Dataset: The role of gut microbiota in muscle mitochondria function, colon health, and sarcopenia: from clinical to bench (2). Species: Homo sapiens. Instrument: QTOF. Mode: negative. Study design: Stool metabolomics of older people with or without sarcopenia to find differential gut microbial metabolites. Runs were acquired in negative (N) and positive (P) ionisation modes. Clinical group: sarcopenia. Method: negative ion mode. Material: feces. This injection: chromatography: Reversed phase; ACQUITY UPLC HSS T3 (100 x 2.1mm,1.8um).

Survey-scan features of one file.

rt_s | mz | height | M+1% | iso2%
147 | 255.044 | 1.9e3 | - | -
147 | 429.907 | 8.9e2 | - | -
147 | 175.098 | 6.4e2 | - | -
147 | 209.045 | 4.2e2 | - | -
147 | 208.062 | 3.7e2 | - | -
147 | 259.128 | 1.1e3 | - | -
147 | 323.163 | 8.8e2 | - | -
147 | 431.904 | 7.6e2 | - | -
147 | 209.949 | 5.1e2 | - | -
147 | 131.035 | 3.0e2 | - | -
148 | 347.206 | 1.6e3 | - | -
148 | 235.061 | 1.3e3 | - | -
148 | 217.072 | 6.8e2 | - | -
148 | 247.109 | 6.8e2 | - | -
148 | 397.113 | 5.4e2 | - | -
148 | 173.082 | 4.3e2 | - | -
148 | 124.891 | 3.4e2 | - | -
148 | 130.943 | 3.2e2 | - | -
148 | 210.900 | 2.9e2 | - | -
149 | 99.045 | 1.6e3 | - | -
149 | 192.958 | 5.5e2 | - | -
149 | 135.046 | 3.9e2 | - | -
149 | 214.880 | 3.5e2 | - | -
149 | 181.051 | 8.7e2 | - | -
149 | 243.897 | 3.8e2 | - | -
150 | 217.108 | 3.4e2 | - | -
150 | 187.098 | 4.3e2 | - | -
150 | 158.847 | 3.9e2 | - | -
150 | 365.135 | 3.4e2 | - | -
150 | 145.862 | 3.1e2 | - | -
151 | 101.061 | 1.8e3 | - | -
151 | 258.052 | 1.2e3 | - | -
151 | 305.891 | 5.6e2 | - | -
151 | 379.138 | 4.0e2 | - | -
151 | 363.940 | 3.4e2 | - | -
151 | 172.098 | 6.1e2 | - | -
151 | 307.890 | 4.4e2 | - | -
151 | 339.082 | 3.6e2 | - | -
152 | 267.936 | 4.5e2 | - | -
152 | 393.893 | 2.7e2 | - | -
152 | 190.054 | 6.8e2 | - | -
152 | 215.093 | 4.1e2 | - | -
152 | 384.934 | 3.6e2 | - | -
153 | 197.903 | 3.9e2 | - | -
153 | 981.015 | 3.5e2 | - | -
153 | 355.070 | 5.9e2 | - | -
153 | 94.030 | 4.9e2 | - | -
153 | 189.858 | 4.3e2 | - | -
154 | 195.933 | 4.4e2 | - | -
154 | 97.961 | 3.4e2 | - | -
155 | 184.052 | 7.5e2 | - | -
155 | 356.024 | 5.7e2 | - | -
155 | 431.888 | 5.5e2 | - | -
155 | 433.885 | 5.2e2 | - | -
155 | 255.053 | 4.6e2 | - | -
155 | 521.201 | 4.5e2 | - | -
155 | 262.052 | 3.5e2 | - | -
155 | 390.996 | 3.3e2 | - | -
155 | 387.018 | 8.0e2 | - | -
155 | 182.046 | 4.1e2 | - | -
156 | 195.069 | 1.5e3 | - | -
156 | 235.061 | 9.0e2 | - | -
156 | 262.094 | 5.6e2 | - | -
156 | 360.108 | 4.6e2 | - | -
156 | 249.088 | 4.4e2 | - | -
156 | 445.153 | 4.3e2 | - | -
156 | 384.212 | 4.2e2 | - | -
156 | 261.133 | 3.0e2 | - | -
156 | 189.077 | 8.9e2 | - | -
156 | 357.082 | 5.0e2 | - | -
157 | 301.165 | 1.0e3 | - | -
157 | 187.861 | 7.0e2 | - | -
157 | 187.061 | 3.8e2 | - | -
157 | 232.975 | 3.4e2 | - | -
158 | 243.172 | 6.0e2 | - | -
158 | 327.072 | 4.8e2 | - | -
158 | 222.952 | 4.6e2 | - | -
158 | 243.124 | 4.4e2 | - | -
158 | 170.884 | 5.1e2 | - | -
158 | 379.134 | 2.8e2 | - | -
159 | 293.114 | 6.7e2 | - | -
159 | 206.046 | 3.6e2 | - | -
159 | 121.030 | 3.0e2 | - | -
159 | 345.191 | 1.2e3 | - | -
159 | 321.147 | 7.7e2 | - | -
159 | 145.862 | 4.9e2 | - | -
159 | 201.889 | 4.7e2 | - | -
159 | 353.120 | 2.9e2 | - | -
160 | 160.040 | 2.0e3 | - | -
160 | 227.102 | 5.6e2 | - | -
160 | 223.844 | 4.6e2 | - | -
160 | 203.886 | 3.7e2 | - | -
160 | 136.041 | 3.0e2 | - | -
161 | 208.098 | 1.4e3 | - | -
161 | 263.067 | 9.5e2 | - | -
161 | 233.102 | 5.8e2 | - | -
161 | 167.071 | 5.2e2 | - | -
161 | 219.077 | 4.6e2 | - | -
161 | 199.061 | 3.8e2 | - | -
161 | 339.076 | 8.4e2 | - | -
161 | 319.926 | 7.2e2 | - | -
162 | 363.144 | 1.2e3 | - | -
162 | 317.928 | 7.5e2 | - | -
162 | 172.098 | 7.4e2 | - | -
162 | 521.257 | 6.1e2 | - | -
162 | 259.072 | 4.7e2 | - | -
162 | 291.088 | 4.2e2 | - | -
162 | 461.147 | 4.0e2 | - | -
162 | 141.017 | 3.9e2 | - | -
162 | 85.066 | 3.9e2 | - | -
162 | 398.192 | 3.3e2 | - | -
162 | 239.101 | 6.7e2 | - | -
162 | 169.077 | 6.1e2 | - | -
162 | 130.943 | 3.0e2 | - | -
163 | 145.051 | 1.7e3 | - | -
163 | 225.044 | 1.2e3 | - | -
163 | 101.061 | 5.7e2 | - | -
163 | 214.880 | 2.9e2 | - | -
163 | 393.893 | 4.0e2 | - | -
164 | 263.031 | 7.6e2 | - | -
164 | 870.430 | 6.1e2 | - | -
164 | 379.140 | 3.6e2 | - | -
164 | 316.187 | 1.9e3 | - | -
164 | 276.099 | 1.3e3 | - | -
164 | 177.845 | 5.5e2 | - | -
164 | 312.075 | 5.4e2 | - | -
164 | 172.134 | 5.3e2 | - | -
164 | 260.057 | 3.7e2 | - | -
164 | 81.954 | 3.1e2 | - | -
164 | 362.099 | 3.0e2 | - | -
165 | 365.135 | 7.1e2 | - | -
165 | 94.030 | 6.9e2 | - | -
165 | 409.149 | 5.6e2 | - | -
165 | 379.182 | 3.6e2 | - | -
165 | 301.129 | 2.9e2 | - | -
165 | 203.092 | 1.0e3 | - | -
165 | 196.061 | 4.9e2 | - | -
165 | 243.897 | 4.0e2 | - | -
166 | 291.986 | 3.2e2 | - | -
166 | 162.056 | 1.1e3 | - | -
166 | 243.171 | 7.2e2 | - | -
166 | 259.155 | 4.7e2 | - | -
166 | 395.134 | 3.6e2 | - | -
166 | 265.075 | 3.6e2 | - | -
166 | 97.961 | 3.5e2 | - | -
167 | 175.098 | 6.1e2 | - | -
167 | 358.198 | 4.0e2 | - | -
167 | 185.082 | 3.3e2 | - | -
167 | 232.974 | 2.8e2 | - | -
167 | 983.990 | 2.8e2 | - | -
167 | 1012.503 | 1.7e3 | 46 | -
167 | 241.108 | 7.5e2 | - | -
168 | 347.121 | 5.9e2 | - | -
168 | 287.094 | 4.3e2 | - | -
168 | 303.144 | 1.4e3 | - | -
168 | 315.144 | 9.3e2 | - | -
168 | 199.098 | 9.3e2 | - | -
168 | 343.102 | 6.1e2 | - | -
168 | 209.081 | 5.1e2 | - | -
168 | 410.111 | 4.8e2 | - | -
169 | 349.128 | 8.5e2 | - | -
169 | 203.832 | 3.6e2 | - | -
169 | 208.061 | 3.6e2 | - | -
169 | 937.294 | 3.1e2 | - | -
169 | 136.077 | 1.2e3 | - | -
169 | 428.250 | 7.6e2 | - | -
169 | 412.125 | 5.3e2 | - | -
169 | 197.903 | 2.8e2 | - | -
170 | 101.061 | 2.0e3 | - | -
170 | 220.846 | 3.8e2 | - | -
170 | 165.020 | 1.5e3 | - | -
170 | 224.059 | 5.9e2 | - | -
170 | 213.076 | 4.3e2 | - | -
170 | 435.883 | 3.8e2 | - | -
170 | 156.056 | 3.3e2 | - | -
171 | 356.024 | 1.6e3 | - | -
171 | 390.996 | 1.2e3 | - | -
171 | 431.888 | 1.2e3 | - | -
171 | 433.885 | 1.1e3 | - | -
171 | 543.101 | 1.1e3 | - | -
171 | 184.051 | 1.0e3 | - | -
171 | 123.045 | 8.9e2 | - | -
171 | 329.005 | 8.6e2 | - | -
171 | 565.083 | 8.2e2 | - | -
171 | 353.049 | 6.3e2 | - | -
171 | 190.014 | 5.6e2 | - | -
171 | 146.025 | 2.9e2 | - | -
171 | 432.010 | 2.8e2 | - | -
171 | 289.071 | 3.7e2 | - | -
172 | 245.093 | 8.2e2 | - | -
172 | 358.198 | 7.9e2 | - | -
172 | 257.103 | 4.8e2 | - | -
172 | 243.172 | 3.4e2 | - | -
172 | 381.164 | 5.2e2 | - | -
172 | 417.169 | 4.6e2 | - | -
172 | 219.803 | 2.8e2 | - | -
173 | 325.059 | 1.3e3 | - | -
173 | 345.148 | 2.0e3 | - | -
173 | 671.335 | 1.8e3 | 29 | -
173 | 614.314 | 8.4e2 | - | -
